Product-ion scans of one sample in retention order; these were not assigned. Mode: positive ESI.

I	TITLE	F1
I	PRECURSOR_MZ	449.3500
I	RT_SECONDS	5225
m/e,Height
95.0853,0.051
100.1119,0.038
109.1004,0.069
123.1157,0.060
125.0432,0.026
149.0222,0.067
150.0262,0.049
151.0295,0.027
194.2142,0.027
196.1375,0.026
361.3069,0.052
389.2260,0.040
431.3222,0.065
449.3563,1.000

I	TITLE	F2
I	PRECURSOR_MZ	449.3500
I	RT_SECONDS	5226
m/e,Height
141.0411,0.736
142.1015,0.550
143.0502,0.161
289.1077,0.346
290.0923,0.803
291.1108,1.000
308.1743,0.207
309.2505,0.304
375.3048,0.068
389.2055,0.296
391.3218,0.119
413.4319,0.080
431.3716,0.684
432.3540,0.158

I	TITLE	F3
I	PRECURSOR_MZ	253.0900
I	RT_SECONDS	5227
m/e,Height
100.1118,0.060
108.9261,0.574
116.9676,0.079
126.9366,0.136
132.9623,0.186
150.9727,0.042
168.9832,1.000
179.0669,0.062
195.0348,0.054
195.0993,0.053
211.0297,0.242
211.1516,0.033
217.1572,0.036
235.1666,0.037

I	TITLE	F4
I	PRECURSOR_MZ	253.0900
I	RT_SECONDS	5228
m/e,Height
123.1132,0.030
151.0696,0.035
165.1542,0.046
169.0288,0.076
179.0558,0.074
193.0258,0.135
195.0204,0.182
197.1798,0.039
207.2128,0.043
210.9948,1.000
217.2783,0.121
235.1132,0.526
236.0933,0.030

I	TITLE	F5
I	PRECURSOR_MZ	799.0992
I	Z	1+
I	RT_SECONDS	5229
m/e,Height
429.1521,0.210
555.4019,0.118
657.7593,0.118
711.6820,0.249
725.4835,0.121
737.8226,0.120
738.6162,0.142
739.6622,1.000
740.6721,0.287
741.5496,0.204
755.6979,0.260
763.8119,0.126
780.7811,0.456
781.7333,0.930

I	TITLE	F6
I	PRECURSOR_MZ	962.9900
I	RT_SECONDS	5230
m/e,Height
255.0800,0.056
530.4845,0.048
700.4674,0.053
768.5455,0.082
863.7372,0.048
901.4994,0.079
902.7097,0.132
903.6573,0.158
905.0723,0.231
927.8026,0.145
933.0846,0.048
945.0315,0.287
945.9088,0.292
963.0028,1.000

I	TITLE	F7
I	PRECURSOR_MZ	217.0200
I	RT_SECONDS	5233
m/e,Height
147.1609,0.135
155.0545,0.331
157.0529,1.000
157.9469,0.121
159.0800,0.077
161.1107,0.181
171.1916,0.140
173.1447,0.435
175.0226,0.177
176.0350,0.484
182.9915,0.087
189.2252,0.110
198.1354,0.105
199.1332,0.962

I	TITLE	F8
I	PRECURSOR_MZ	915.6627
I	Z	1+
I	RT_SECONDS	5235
m/e,Height
469.3917,1.000
855.7534,0.068
857.4700,0.030
897.0317,0.042
897.8763,0.110

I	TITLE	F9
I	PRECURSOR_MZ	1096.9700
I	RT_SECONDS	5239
m/e,Height
893.0985,0.049
902.2162,0.091
903.0250,0.898
904.8945,0.057
937.0331,0.054
980.0791,0.046
1009.3031,0.046
1011.7758,0.107
1035.1984,0.046
1036.6517,0.125
1037.2703,0.068
1078.0894,0.125
1079.1104,1.000
1080.0427,0.076

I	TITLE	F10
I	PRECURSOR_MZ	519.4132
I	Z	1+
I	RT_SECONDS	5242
m/e,Height
255.1767,0.131
313.2244,0.131
327.1688,0.144
371.3666,0.105
387.3108,0.111
431.3678,0.125
445.4323,0.250
459.3511,0.520
461.3468,0.280
474.5549,0.140
483.4536,0.106
500.4868,0.143
501.4616,1.000
502.3906,0.261

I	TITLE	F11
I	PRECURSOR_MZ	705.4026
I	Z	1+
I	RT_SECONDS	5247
m/e,Height
123.0409,0.062
137.0571,0.046
179.1031,0.048
181.0819,0.066
184.0720,0.336
195.0969,0.049
197.0774,0.057
255.1194,0.060
259.0634,1.000
402.6773,0.041
453.2113,0.103
469.3236,0.205
512.8909,0.070
579.3552,0.160

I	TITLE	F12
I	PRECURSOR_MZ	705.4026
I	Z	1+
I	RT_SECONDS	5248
m/e,Height
184.0685,0.038
259.0277,0.598
469.3699,1.000
579.4455,0.073
631.5292,0.031
645.6501,0.104
647.3424,0.055
687.6254,0.150

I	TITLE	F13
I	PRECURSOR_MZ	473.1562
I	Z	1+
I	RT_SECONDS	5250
m/e,Height
103.0751,0.175
116.9675,0.186
123.0415,0.068
137.0569,0.064
195.0350,1.000
209.0771,0.080
237.0819,0.401
255.1192,0.109
267.1191,0.134
281.1339,0.068
296.9403,0.202
341.1537,0.087
361.1564,0.088
417.2178,0.137

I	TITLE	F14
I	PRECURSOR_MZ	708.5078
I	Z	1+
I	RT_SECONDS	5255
m/e,Height
184.0721,0.079
448.8032,0.271
495.2631,0.539
514.8857,0.391
516.9006,0.129
532.8954,0.156
540.8835,0.166
542.8812,0.136
550.9099,0.055
551.3250,1.000
558.9485,0.108
607.3878,0.669
622.8040,0.235
663.4474,0.128

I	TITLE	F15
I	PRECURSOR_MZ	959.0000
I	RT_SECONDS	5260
m/e,Height
645.7310,0.132
659.5876,0.178
828.6967,0.135
829.7726,0.135
840.9932,0.144
870.7731,0.137
873.8157,0.120
898.8870,0.366
899.6781,0.280
900.9694,0.752
914.2570,0.136
923.0793,0.196
940.8380,1.000
942.0532,0.330

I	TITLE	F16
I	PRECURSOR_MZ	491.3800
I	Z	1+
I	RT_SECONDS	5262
m/e,Height
391.2417,0.095
392.3683,0.076
403.3560,0.153
417.3062,0.134
431.4266,0.272
433.3663,0.147
435.1721,0.128
445.4306,0.076
446.3426,0.084
447.4489,0.076
450.0289,0.082
473.3168,1.000
474.4299,0.229
482.7445,0.091

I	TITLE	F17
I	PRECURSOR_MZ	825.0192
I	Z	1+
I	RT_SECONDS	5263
m/e,Height
523.4380,0.074
537.6211,0.065
551.5581,0.632
565.5438,0.157
579.6498,0.075
631.0018,0.582
751.5327,0.065
764.7062,0.163
765.6779,0.665
766.9430,1.000
767.7645,0.079
781.5382,0.096
806.7012,0.194
807.7937,0.300

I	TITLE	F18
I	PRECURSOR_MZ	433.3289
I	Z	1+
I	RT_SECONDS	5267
m/e,Height
85.0779,0.267
99.0959,0.136
127.0691,0.496
141.0518,0.611
148.9946,0.159
275.0676,1.000
289.0905,0.879
293.1521,0.260
307.1480,0.232
318.9178,0.065
320.9120,0.446
322.9258,0.324
415.3500,0.212
416.3417,0.067

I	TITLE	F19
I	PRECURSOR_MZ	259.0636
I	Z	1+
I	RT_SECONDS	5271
m/e,Height
157.0611,0.272
167.0316,0.091
199.1623,0.366
201.1293,0.222
203.1463,0.140
213.2475,0.110
215.1934,0.090
217.0689,0.637
218.0888,0.114
223.1878,0.072
227.2261,0.091
240.2752,0.130
241.2020,1.000
242.1459,0.400

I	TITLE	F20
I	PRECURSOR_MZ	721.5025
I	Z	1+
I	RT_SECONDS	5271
m/e,Height
100.1116,0.114
123.0412,0.084
181.0826,0.071
184.0723,1.000
185.0753,0.155
233.8106,0.067
243.0050,0.062
251.1265,0.075
255.1180,0.085
295.1457,0.076
316.6718,0.067
343.0741,0.062
605.3634,0.065

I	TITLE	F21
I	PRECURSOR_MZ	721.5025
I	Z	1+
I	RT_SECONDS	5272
m/e,Height
184.0843,0.201
489.5646,0.197
533.5748,0.261
575.5042,0.245
589.4803,0.256
591.4198,0.209
623.6194,0.421
647.5863,0.208
661.4954,1.000
663.4391,0.186
677.2070,0.207
702.9744,0.207
703.6526,0.915
704.6719,0.224

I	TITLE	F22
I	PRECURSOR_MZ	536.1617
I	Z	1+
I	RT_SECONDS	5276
m/e,Height
149.0442,0.577
167.0546,0.135
221.0835,0.102
223.0625,0.105
239.0935,0.065
281.0499,0.733
299.0605,1.000
326.9645,0.060
341.0158,0.095
344.9747,0.216
359.0266,0.144
415.0349,0.454
417.8555,0.079
476.8687,0.082

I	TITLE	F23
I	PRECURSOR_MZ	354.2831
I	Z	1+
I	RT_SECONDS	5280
m/e,Height
103.0479,1.000
175.0735,0.709
336.3995,0.071
337.2175,0.312

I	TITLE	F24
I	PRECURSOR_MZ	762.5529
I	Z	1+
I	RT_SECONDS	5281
m/e,Height
100.1117,1.000
184.0723,0.776
495.2630,0.068
551.3256,0.147
607.3873,0.116

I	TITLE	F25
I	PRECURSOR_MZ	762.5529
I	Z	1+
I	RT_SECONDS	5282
m/e,Height
184.0419,0.140
577.6003,0.065
607.4857,0.078
663.4989,1.000
664.4871,0.034
744.7123,0.073

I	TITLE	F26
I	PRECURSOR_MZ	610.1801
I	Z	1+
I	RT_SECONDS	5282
m/e,Height
149.0441,0.455
167.0546,0.113
221.0833,0.545
225.0413,0.073
239.0936,0.269
266.9976,0.154
281.0497,0.309
283.2618,0.300
285.0083,1.000
299.0605,0.429
344.9752,0.134
355.0681,0.955
400.9830,0.259
418.9939,0.166

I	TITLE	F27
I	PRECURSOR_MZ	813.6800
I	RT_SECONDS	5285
m/e,Height
183.9692,1.000
628.5641,0.328
673.6208,0.103
725.4441,0.062
726.5748,0.060
728.6501,0.052
739.5608,0.055
753.5625,0.108
754.7236,0.088
755.6542,0.077
756.6626,0.047
795.0715,0.091
795.7798,0.404
796.7028,0.083

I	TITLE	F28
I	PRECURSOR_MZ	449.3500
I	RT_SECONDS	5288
m/e,Height
100.1124,0.039
109.1004,0.070
119.0942,0.030
123.1163,0.065
149.0221,0.085
150.0258,0.055
211.1974,0.030
238.9992,0.030
323.8660,0.031
347.2920,0.035
361.3058,0.060
431.3171,0.047
431.3849,0.036
449.3561,1.000

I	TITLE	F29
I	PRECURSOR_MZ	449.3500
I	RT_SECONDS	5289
m/e,Height
99.1020,0.182
141.1083,0.740
142.0964,0.590
143.1016,0.150
289.1505,0.454
290.1859,0.829
291.1303,1.000
308.1866,0.247
309.1765,0.254
361.2717,0.128
389.2100,0.283
413.5013,0.102
431.3425,0.777
432.2466,0.097

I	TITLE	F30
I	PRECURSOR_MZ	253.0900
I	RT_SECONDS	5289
m/e,Height
100.1117,0.057
108.9261,0.564
116.9676,0.062
123.0800,0.032
126.9365,0.141
132.9623,0.202
150.9728,0.056
168.9832,1.000
179.0671,0.059
195.0347,0.051
195.0987,0.047
211.0298,0.227
211.1518,0.035
217.1571,0.032

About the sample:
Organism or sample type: Mus musculus
Acquired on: LTQ Orbitrap Velos
Preparation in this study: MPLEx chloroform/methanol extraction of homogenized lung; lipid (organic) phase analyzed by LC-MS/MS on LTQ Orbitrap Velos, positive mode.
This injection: method: lipidomics LC-MS/MS positive mode, LTQ Orbitrap Velos; treatment: mock infection (PBS); time: 1 days; material: lung
Data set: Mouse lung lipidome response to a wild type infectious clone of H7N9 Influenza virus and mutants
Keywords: omics, lipidomics, H7N9
